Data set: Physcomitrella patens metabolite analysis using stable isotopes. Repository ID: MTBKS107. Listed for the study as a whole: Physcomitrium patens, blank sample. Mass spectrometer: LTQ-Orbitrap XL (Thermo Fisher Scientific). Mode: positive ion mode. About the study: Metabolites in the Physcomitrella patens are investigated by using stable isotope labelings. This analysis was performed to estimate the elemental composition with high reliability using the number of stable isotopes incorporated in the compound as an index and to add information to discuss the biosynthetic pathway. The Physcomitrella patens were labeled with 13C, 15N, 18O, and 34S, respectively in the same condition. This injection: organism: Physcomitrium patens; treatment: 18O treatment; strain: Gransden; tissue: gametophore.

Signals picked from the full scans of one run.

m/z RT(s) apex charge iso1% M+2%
1171.399 380 4.5e4 - - -
436.342 380 1.8e4 - - -
187.126 380 1.6e4 - - -
280.066 380 1.5e4 - - -
578.639 380 1.4e4 - - -
272.134 382 1.3e5 - - -
134.081 382 1.2e5 - - -
783.217 382 1.1e5 1 36 19
476.197 382 8.3e4 - - -
1351.461 382 6.8e4 1 71 -
174.076 382 6.6e4 - - -
945.270 382 6.0e4 - - -
1026.869 382 4.6e4 - - -
1099.377 382 3.8e4 - - -
1197.925 382 3.4e4 - - -
325.071 382 1.6e4 - - -
325.060 382 1.4e4 - - -
360.143 384 1.2e5 - - -
370.083 384 1.2e5 - - -
883.258 384 9.3e4 1 34 -
738.151 384 8.8e4 - - -
342.140 384 7.6e4 - - -
937.324 384 4.3e4 2 89 -
163.058 384 3.6e4 - - -
180.087 384 3.5e4 - - -
1347.454 384 3.3e4 - - -
1287.955 384 3.1e4 - - -
947.334 384 3.1e4 - - -
704.213 384 3.0e4 - - -
353.156 384 3.0e4 - - -
490.177 384 2.7e4 - - -
945.840 384 2.6e4 - - -
1198.415 387 1.2e5 2 129 -
723.196 387 1.1e5 1 31 -
1035.869 387 1.0e5 2 69 -
1125.903 387 1.0e5 2 93 -
1206.929 387 9.4e4 1 73 -
712.199 387 8.6e4 2 49 -
271.081 387 7.9e4 - - -
277.092 387 7.6e4 - - -
1215.442 387 7.3e4 1 86 -
198.097 387 6.1e4 - - -
483.157 387 5.8e4 - - -
1005.337 387 5.3e4 1 35 -
181.071 387 5.1e4 - - -
1288.951 387 5.0e4 - - -
1016.347 387 4.7e4 2 71 -
935.821 387 4.7e4 2 65 -
883.759 387 4.4e4 2 72 -
255.099 387 4.3e4 - - -
1369.976 387 4.2e4 - - -
362.097 387 3.8e4 2 33 -
1025.350 387 3.8e4 - - -
1279.442 387 3.6e4 2 140 -
1378.488 387 3.6e4 2 112 -
709.198 387 3.0e4 - - -
663.221 387 2.9e4 - - -
730.298 387 2.8e4 - - -
1200.420 387 2.7e4 - - -
954.843 387 2.4e4 - - -
253.071 387 2.2e4 - - -
962.279 387 2.0e4 - - -
188.643 387 1.9e4 - - -
1202.426 387 1.9e4 - - -
1025.858 387 1.7e4 - - -
432.171 387 1.4e4 - - -
161.092 389 9.7e4 - - -
541.141 389 9.1e4 2 45 -
1286.452 389 7.7e4 1 64 -
365.105 389 7.3e4 - - -
1054.316 389 7.2e4 2 65 -
504.193 389 5.4e4 1 36 -
707.222 389 4.9e4 - - -
160.055 389 4.9e4 - - -
1065.312 389 4.2e4 1 50 -
162.076 389 3.4e4 - - -
1080.268 389 3.3e4 - - -
360.163 389 3.1e4 - - -
1294.963 389 2.5e4 - - -
1055.820 389 2.0e4 - - -
360.113 389 1.9e4 - - -
882.753 389 1.8e4 - - -
1049.339 389 1.6e4 - - -
188.647 389 1.6e4 - - -
197.062 391 6.0e4 - - -
196.073 391 4.8e4 - - -
533.155 391 3.4e4 2 59 -
360.175 391 3.2e4 - - -
739.154 391 2.7e4 - - -
269.087 391 2.7e4 - - -
970.346 391 2.3e4 - - -
628.229 391 2.2e4 - - -
696.224 393 1.1e5 - - -
1038.341 393 6.3e4 - - -
400.175 393 4.6e4 - - -
718.244 393 4.6e4 - - -
286.113 393 4.1e4 - - -
227.106 393 3.8e4 - - -
370.585 393 3.0e4 - - -
207.122 393 3.0e4 - - -
1167.390 393 2.9e4 - - -
372.118 393 2.8e4 - - -
197.720 393 2.2e4 - - -
667.204 393 1.9e4 - - -
702.242 393 1.8e4 - - -
750.263 395 1.1e5 - - -
576.136 395 8.7e4 - - -
1221.429 395 8.5e4 - - -
234.020 395 8.2e4 - - -
296.553 395 7.6e4 - - -
467.612 395 6.6e4 - - -
1368.489 395 5.6e4 1 39 -
436.178 395 5.5e4 - - -
196.053 395 5.3e4 - - -
638.669 395 5.1e4 2 49 -
166.522 395 4.5e4 - - -
562.138 395 4.5e4 - - -
825.273 395 4.0e4 - - -
560.162 395 3.7e4 - - -
299.127 395 3.5e4 - - -
933.208 395 3.2e4 - - -
605.204 395 2.8e4 - - -
196.077 395 2.7e4 - - -
1132.906 395 2.3e4 2 91 -
441.147 395 2.0e4 - - -
283.132 395 1.8e4 - - -
1124.400 395 1.6e4 - - -
196.035 395 1.4e4 - - -
219.538 397 1.1e5 2 14 -
1010.349 397 1.0e5 - - -
1059.376 397 1.0e5 1 40 -
196.069 397 7.1e4 - - -
263.087 397 6.1e4 - - -
733.262 397 4.6e4 - - -
367.082 397 3.8e4 - - -
351.160 397 3.3e4 - - -
211.552 397 3.0e4 - - -
765.206 397 2.9e4 - - -
591.091 397 2.5e4 - - -
1042.349 397 2.4e4 - - -
1062.257 397 1.5e4 - - -
700.233 399 1.4e5 1 21 -
587.229 399 8.6e4 - - -
396.035 399 4.6e4 - - -
1024.339 399 4.5e4 - - -
532.136 399 3.5e4 - - -
250.074 399 2.1e4 - - -
945.270 399 2.0e4 1 87 -
865.246 399 2.0e4 - - -
255.108 399 1.6e4 - - -
1188.426 401 1.3e5 1 44 20
205.118 401 1.1e5 - - -
1171.399 401 9.3e4 1 56 24
280.051 401 5.9e4 - - -
1041.365 401 5.2e4 1 48 -
267.624 401 4.8e4 - - -
543.132 401 4.8e4 - - -
558.088 401 4.5e4 - - -
451.110 401 4.2e4 - - -
603.153 401 4.0e4 - - -
1333.452 401 3.8e4 1 51 35
1350.479 404 3.4e4 1 56 30
613.162 404 2.8e4 2 86 -
295.619 404 2.7e4 - - -
351.078 404 1.6e4 - - -
172.170 404 1.6e4 - - -
442.104 406 1.4e5 2 30 -
270.118 406 1.3e5 1 7 -
189.039 406 1.0e5 - - -
207.050 406 6.9e4 - - -
225.060 406 5.0e4 - - -
434.118 406 4.7e4 - - -
867.238 406 4.7e4 1 39 -
263.016 406 4.7e4 - - -
175.108 406 4.2e4 - - -
927.260 406 4.0e4 - - -
853.240 406 2.6e4 - - -
851.264 406 2.4e4 1 33 -
426.129 406 2.0e4 - - -
1017.367 406 2.0e4 - - -
694.188 406 1.7e4 - - -
856.240 406 1.6e4 2 78 -
247.042 406 1.4e4 - - -
158.003 409 9.4e4 - - -
186.956 409 9.0e4 - - -
882.194 409 7.8e4 1 38 -
361.078 409 5.6e4 2 24 -
720.141 409 4.8e4 - - -
158.961 409 4.2e4 - - -
289.139 409 3.5e4 - - -
224.059 409 3.3e4 - - -
705.185 409 3.1e4 1 26 -
204.027 409 2.3e4 - - -
775.215 409 2.2e4 - - -
691.187 409 2.0e4 - - -
227.983 409 1.6e4 - - -
110.020 409 1.6e4 - - -
172.015 409 1.5e4 - - -
374.166 412 6.9e4 - - -
296.134 412 5.2e4 - - -
372.545 412 4.5e4 - - -
478.177 412 4.0e4 - - -
406.128 412 2.9e4 - - -
744.083 412 2.5e4 - - -
339.128 412 2.4e4 - - -
250.051 412 1.6e4 - - -
837.796 412 1.5e4 2 84 -
523.131 414 1.2e5 - - -
130.050 414 1.0e5 - - -
185.590 414 5.8e4 - - -
152.584 414 5.4e4 - - -
198.089 414 5.0e4 - - -
222.097 414 3.7e4 - - -
918.821 414 3.2e4 1 50 -
669.234 416 1.1e5 - - -
232.129 416 1.0e5 - - -
217.101 416 7.3e4 2 26 -
344.155 416 7.2e4 - - -
1072.362 416 5.1e4 - - -
991.838 416 5.0e4 - - -
1000.851 416 4.9e4 - - -
175.119 416 4.4e4 - - -
1081.376 416 3.8e4 2 93 -
910.811 416 3.2e4 - - -
492.192 416 2.9e4 - - -
776.791 418 1.4e5 - - -
197.107 418 1.3e5 - - -
217.118 418 1.2e5 - - -
244.093 418 1.1e5 - - -
874.323 418 1.0e5 - - -
276.119 418 1.0e5 - - -
1332.468 418 7.5e4 1 43 -
205.118 418 7.1e4 - - -
203.103 418 6.3e4 - - -
277.097 418 6.3e4 - - -
192.098 418 4.4e4 - - -
330.139 418 4.3e4 - - -
212.113 418 3.5e4 - - -
188.610 418 1.5e4 - - -
295.156 420 1.4e5 - - -
332.562 420 1.4e5 - - -
449.188 420 1.3e5 - - -
268.086 420 1.3e5 - - -
531.696 420 1.3e5 - - -
982.330 420 1.2e5 2 66 -
359.678 420 1.2e5 - - -
224.014 420 1.2e5 - - -
856.256 420 1.1e5 - - -
1477.494 420 1.1e5 1 68 -
418.134 420 9.9e4 - - -
219.098 420 9.5e4 - - -
901.303 420 9.0e4 2 100 -
326.149 420 7.1e4 3 50 -
820.276 420 7.0e4 2 71 -
1063.357 420 7.0e4 2 103 -
1149.357 420 5.7e4 1 67 -
1297.431 420 5.4e4 - - -
295.102 420 4.8e4 - - -
283.469 420 4.8e4 - - -
691.289 420 4.7e4 - - -
174.076 420 4.6e4 - - -
983.834 420 4.4e4 - - -
274.151 420 3.8e4 - - -
990.843 420 3.7e4 - - -
162.076 420 3.6e4 - - -
739.250 420 3.6e4 - - -
276.156 420 3.3e4 - - -
496.135 420 2.9e4 - - -
909.816 420 2.7e4 - - -
222.061 420 2.4e4 - - -
314.108 420 2.3e4 - - -
356.128 420 2.2e4 - - -
188.636 420 2.1e4 - - -
218.102 420 2.1e4 - - -
188.621 420 2.0e4 - - -
188.631 420 2.0e4 - - -
188.614 420 1.8e4 - - -
811.244 420 1.8e4 - - -
188.647 420 1.6e4 - - -
188.607 420 1.4e4 - - -
987.304 421 1.3e5 1 40 -
842.277 421 1.0e5 1 43 -
377.048 421 9.7e4 - - -
238.092 421 7.1e4 - - -
177.036 421 6.1e4 - - -
217.129 421 5.8e4 - - -
344.134 421 5.0e4 - - -
346.124 421 4.9e4 - - -
1018.310 421 4.8e4 - - -
149.100 421 4.6e4 - - -
135.029 421 4.4e4 - - -
384.150 421 4.0e4 - - -
1004.330 421 3.3e4 - - -
397.127 421 3.3e4 - - -
698.235 421 3.2e4 - - -
130.086 421 3.0e4 - - -
217.598 421 2.9e4 - - -
221.066 421 2.7e4 - - -
219.134 421 2.3e4 - - -
188.629 421 2.2e4 - - -
188.634 421 2.0e4 - - -
203.055 421 2.0e4 - - -
188.625 421 2.0e4 - - -
539.101 421 1.9e4 - - -
188.618 421 1.9e4 - - -
188.644 421 1.9e4 - - -
618.224 424 1.2e5 1 17 -
613.159 424 7.6e4 - - -
303.130 424 6.4e4 - - -
285.119 424 5.4e4 - - -
663.247 424 5.2e4 - - -
660.047 424 5.0e4 - - -
233.113 424 4.8e4 - - -
420.172 424 4.3e4 - - -
526.025 424 4.3e4 - - -
264.020 424 3.8e4 - - -
152.055 424 3.5e4 - - -
378.151 424 3.5e4 - - -
367.117 424 3.2e4 - - -
557.152 424 2.9e4 - - -
746.249 424 2.8e4 - - -
578.230 424 2.7e4 - - -
475.191 424 2.4e4 - - -
446.150 424 2.1e4 - - -
615.164 424 2.0e4 - - -
578.766 424 1.5e4 - - -
118.085 426 1.2e5 - - -
460.203 426 8.2e4 - - -
154.002 426 7.6e4 - - -
342.139 426 6.6e4 - - -
118.090 426 4.7e4 - - -
274.972 426 4.3e4 - - -
277.972 426 3.8e4 - - -
120.090 426 3.6e4 - - -
291.020 426 3.3e4 - - -
118.081 426 2.7e4 - - -
508.363 426 2.7e4 - - -
313.143 426 2.6e4 - - -
324.970 426 2.3e4 - - -
118.092 426 2.2e4 - - -
184.977 426 1.9e4 - - -
478.141 426 1.7e4 - - -
186.040 426 1.6e4 - - -
175.108 428 4.6e4 - - -
263.087 428 4.2e4 - - -
259.140 428 3.9e4 - - -
221.013 428 1.5e4 - - -
220.118 430 5.6e4 - - -
203.139 430 4.6e4 - - -
237.019 430 4.4e4 - - -
128.018 430 2.9e4 - - -
180.127 430 2.2e4 - - -
306.997 430 1.5e4 - - -
322.970 433 1.3e5 1 7 -
204.992 433 4.9e4 - - -
187.135 433 3.4e4 - - -
249.206 433 2.5e4 - - -
373.263 433 2.0e4 - - -
211.019 433 1.9e4 - - -
116.510 433 1.8e4 - - -
149.002 433 1.7e4 - - -
284.134 433 1.6e4 - - -
381.079 435 2.1e4 - - -
180.159 435 2.1e4 - - -
190.029 435 1.9e4 - - -
147.076 435 1.7e4 - - -
107.505 435 1.6e4 - - -
256.103 435 1.5e4 - - -
195.088 438 1.0e5 1 8 -
279.970 438 8.4e4 1 5 -
172.060 438 4.9e4 - - -
102.091 438 3.6e4 - - -
214.004 438 3.3e4 - - -
223.980 438 3.2e4 - - -
279.159 438 3.1e4 - - -
190.071 438 2.2e4 - - -
163.977 438 2.1e4 - - -
195.026 438 2.0e4 - - -
530.057 438 1.9e4 - - -
255.232 438 1.8e4 - - -
112.018 438 1.6e4 - - -
531.065 438 1.5e4 - - -
270.004 438 1.4e4 - - -
241.050 440 4.8e4 - - -
273.077 440 3.2e4 - - -
362.154 440 1.5e4 - - -
155.143 440 1.4e4 - - -
309.075 440 1.4e4 - - -
171.149 443 1.4e5 - - -
182.985 443 1.0e5 1 5 -
141.959 443 8.9e4 - - -
314.145 443 8.8e4 1 12 20
163.133 443 7.1e4 - - -
371.316 443 3.9e4 - - -
135.065 443 1.7e4 - - -
251.016 446 4.2e4 - - -
563.231 446 2.5e4 1 21 -
210.061 446 1.7e4 - - -
113.964 446 1.6e4 - - -
229.155 446 1.4e4 - - -
